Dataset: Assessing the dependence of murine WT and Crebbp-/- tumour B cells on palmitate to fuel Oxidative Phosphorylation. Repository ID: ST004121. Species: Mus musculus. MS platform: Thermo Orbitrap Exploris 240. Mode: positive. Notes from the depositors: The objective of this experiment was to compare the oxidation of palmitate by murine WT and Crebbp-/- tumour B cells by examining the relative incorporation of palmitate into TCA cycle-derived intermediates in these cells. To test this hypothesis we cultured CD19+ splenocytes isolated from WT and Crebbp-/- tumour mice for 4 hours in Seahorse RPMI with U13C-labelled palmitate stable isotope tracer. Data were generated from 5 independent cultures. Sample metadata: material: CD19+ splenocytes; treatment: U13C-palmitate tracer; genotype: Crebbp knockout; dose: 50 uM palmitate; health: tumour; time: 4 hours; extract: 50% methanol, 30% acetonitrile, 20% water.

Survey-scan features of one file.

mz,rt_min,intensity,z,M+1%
431.092,9.04,1.8e5,-,-
262.103,9.04,9.9e4,-,-
205.022,9.04,9.5e4,-,-
468.028,9.04,9.1e4,-,-
734.021,9.04,8.7e4,-,-
184.068,9.04,6.9e4,-,-
394.189,9.04,6.0e4,-,-
226.993,9.04,5.7e4,-,-
118.086,9.06,7.8e5,-,-
466.021,9.06,3.9e5,-,-
220.004,9.06,3.1e5,-,-
587.066,9.06,2.6e5,-,-
851.094,9.06,2.4e5,1,26
564.202,9.06,1.9e5,-,-
490.074,9.06,1.8e5,-,-
325.093,9.06,1.6e5,-,-
607.040,9.06,1.6e5,-,-
587.053,9.06,9.2e4,-,-
869.104,9.06,7.1e4,-,-
443.038,9.06,6.2e4,-,-
194.085,9.07,1.5e6,1,9
565.084,9.07,1.1e6,1,11
186.124,9.07,5.9e5,-,-
706.103,9.07,5.5e5,1,14
446.047,9.07,5.3e5,1,7
494.133,9.07,5.2e5,1,15
349.054,9.07,4.1e5,1,11
343.012,9.07,3.9e5,-,-
635.153,9.07,2.0e5,-,-
847.122,9.07,2.0e5,-,-
728.086,9.07,1.5e5,-,-
631.093,9.07,1.2e5,-,-
576.075,9.07,1.1e5,-,-
730.048,9.07,1.1e5,-,-
646.585,9.07,1.1e5,-,-
603.031,9.07,1.0e5,-,-
754.114,9.07,9.2e4,-,-
776.172,9.07,8.7e4,-,-
752.128,9.07,8.3e4,-,-
184.079,9.07,7.2e4,-,-
708.089,9.07,7.2e4,-,-
207.107,9.07,6.3e4,-,-
772.112,9.07,5.7e4,-,-
336.148,9.07,5.7e4,-,-
551.591,9.07,5.7e4,-,-
305.027,9.09,8.4e5,1,6
462.012,9.09,2.1e5,-,-
516.115,9.09,1.5e5,-,-
611.110,9.09,1.2e5,-,-
670.628,9.09,1.1e5,-,-
711.079,9.09,9.6e4,1,44
589.029,9.09,9.5e4,-,-
488.003,9.09,9.4e4,-,-
789.590,9.09,8.0e4,-,-
165.102,9.09,7.5e4,-,-
683.604,9.09,5.8e4,-,-
194.118,9.10,1.4e6,-,-
446.034,9.10,1.1e5,-,-
212.072,9.10,5.7e4,-,-
181.097,9.10,5.6e4,-,-
559.158,9.12,1.1e6,1,21
212.109,9.12,1.2e5,-,-
212.052,9.12,1.2e5,-,-
212.113,9.12,8.8e4,-,-
144.031,9.12,6.2e4,-,-
212.090,9.13,5.9e5,-,-
422.979,9.13,2.1e5,-,-
545.987,9.13,1.2e5,-,-
370.234,9.13,9.7e4,-,-
193.133,9.13,9.6e4,-,-
639.125,9.15,1.2e6,1,17
299.970,9.15,1.5e5,-,-
247.094,9.15,1.2e5,-,-
401.919,9.15,9.7e4,-,-
403.004,9.15,8.0e4,-,-
283.967,9.15,8.0e4,-,-
379.936,9.17,2.7e5,-,-
502.945,9.17,2.4e5,-,-
433.054,9.17,9.8e4,-,-
600.922,9.17,9.5e4,-,-
473.904,9.17,8.9e4,-,-
261.985,9.17,8.8e4,-,-
655.857,9.17,7.0e4,-,-
72.081,9.17,6.5e4,-,-
457.939,9.17,5.6e4,-,-
90.091,9.18,1.3e6,1,4
115.123,9.18,4.1e5,-,-
481.885,9.18,2.0e5,-,-
557.880,9.18,9.5e4,-,-
599.836,9.18,9.2e4,-,-
240.003,9.18,6.0e4,-,-
459.903,9.20,8.5e5,1,6
337.980,9.20,7.7e4,-,-
435.957,9.20,7.0e4,-,-
294.938,9.21,8.1e4,-,-
605.896,9.21,7.5e4,-,-
443.943,9.21,7.0e4,-,-
418.857,9.21,6.3e4,-,-
118.086,9.23,9.7e5,-,-
136.062,9.23,6.1e5,-,-
314.075,9.23,1.2e5,-,-
116.011,9.23,1.2e5,-,-
629.841,9.23,1.0e5,-,-
196.961,9.24,2.1e5,-,-
98.984,9.24,1.6e5,-,-
507.918,9.24,1.2e5,-,-
409.942,9.24,9.8e4,-,-
490.892,9.24,8.1e4,-,-
653.787,9.24,7.2e4,-,-
433.887,9.26,6.4e5,1,6
400.901,9.26,1.6e5,-,-
392.915,9.26,1.2e5,-,-
311.965,9.26,7.0e4,-,-
612.814,9.26,5.9e4,-,-
120.966,9.26,5.8e4,-,-
514.838,9.27,2.2e5,-,-
573.820,9.27,1.1e5,-,-
279.686,9.27,8.7e4,2,44
588.869,9.27,7.3e4,-,-
353.921,9.29,2.1e5,-,-
531.864,9.29,1.6e5,-,-
438.843,9.30,6.7e5,1,5
556.794,9.30,1.0e5,-,-
658.742,9.30,6.9e4,-,-
654.771,9.32,1.5e5,-,-
540.834,9.32,7.0e4,-,-
626.816,9.35,8.2e4,-,-
336.894,9.37,5.4e5,1,6
414.897,9.37,1.0e5,-,-
476.827,9.37,5.9e4,-,-
194.085,9.38,9.3e5,-,-
212.090,9.38,4.5e5,-,-
528.839,9.38,1.9e5,-,-
215.094,9.38,1.6e5,-,-
447.068,9.40,9.8e5,1,17
324.059,9.40,2.7e5,-,-
218.943,9.40,6.7e4,-,-
634.797,9.40,6.2e4,-,-
545.045,9.40,5.6e4,-,-
627.949,9.41,1.5e5,-,-
676.753,9.41,7.6e4,-,-
631.150,9.43,2.4e5,1,28
194.085,9.44,7.8e5,-,-
649.930,9.46,9.2e4,-,-
578.776,9.46,8.2e4,-,-
430.862,9.49,3.1e5,-,-
74.096,9.49,2.2e5,-,-
460.825,9.49,1.2e5,-,-
243.027,9.49,8.8e4,-,-
536.819,9.49,8.7e4,-,-
261.037,9.49,5.7e4,-,-
414.884,9.51,3.2e5,1,15
648.798,9.51,7.2e4,-,-
570.795,9.51,6.7e4,-,-
358.876,9.54,2.7e5,-,-
194.118,9.55,1.2e6,-,-
212.088,9.55,4.5e5,-,-
357.934,9.57,1.2e5,-,-
584.089,9.60,1.2e6,1,28
405.010,9.60,5.7e5,1,20
589.045,9.60,2.8e5,1,28
194.085,9.61,8.1e5,-,-
665.040,9.61,1.7e5,1,38
332.186,9.61,1.2e5,-,-
567.062,9.61,9.1e4,-,-
687.022,9.61,7.8e4,-,-
291.130,9.64,2.0e5,-,-
332.885,9.64,1.0e5,-,-
292.133,9.64,8.3e4,-,-
293.137,9.64,7.7e4,-,-
436.879,9.64,6.7e4,-,-
436.866,9.66,1.1e5,-,-
194.118,9.68,1.2e6,-,-
388.197,9.68,8.1e4,-,-
550.821,9.68,5.9e4,-,-
569.964,9.69,6.7e4,-,-
338.902,9.71,7.9e4,-,-
194.085,9.72,1.3e6,-,-
186.124,9.72,8.5e5,-,-
270.148,9.72,6.6e4,-,-
323.175,9.72,6.2e4,-,-
332.149,9.72,6.0e4,-,-
240.925,9.74,1.2e5,-,-
157.097,9.74,5.7e4,-,-
364.065,9.75,7.9e5,1,11
332.054,9.75,1.6e5,-,-
478.835,9.75,9.5e4,-,-
386.047,9.77,1.3e5,-,-
258.663,9.77,7.2e4,-,-
426.991,9.78,1.2e5,-,-
423.040,9.78,1.2e5,-,-
104.107,9.80,1.5e6,-,-
373.912,9.80,1.1e5,-,-
424.043,9.80,7.6e4,-,-
484.277,9.80,6.8e4,-,-
242.642,9.81,9.3e5,2,22
502.987,9.81,7.5e4,-,-
422.036,9.83,4.5e5,-,-
380.858,9.83,1.3e5,-,-
261.037,9.83,6.8e4,-,-
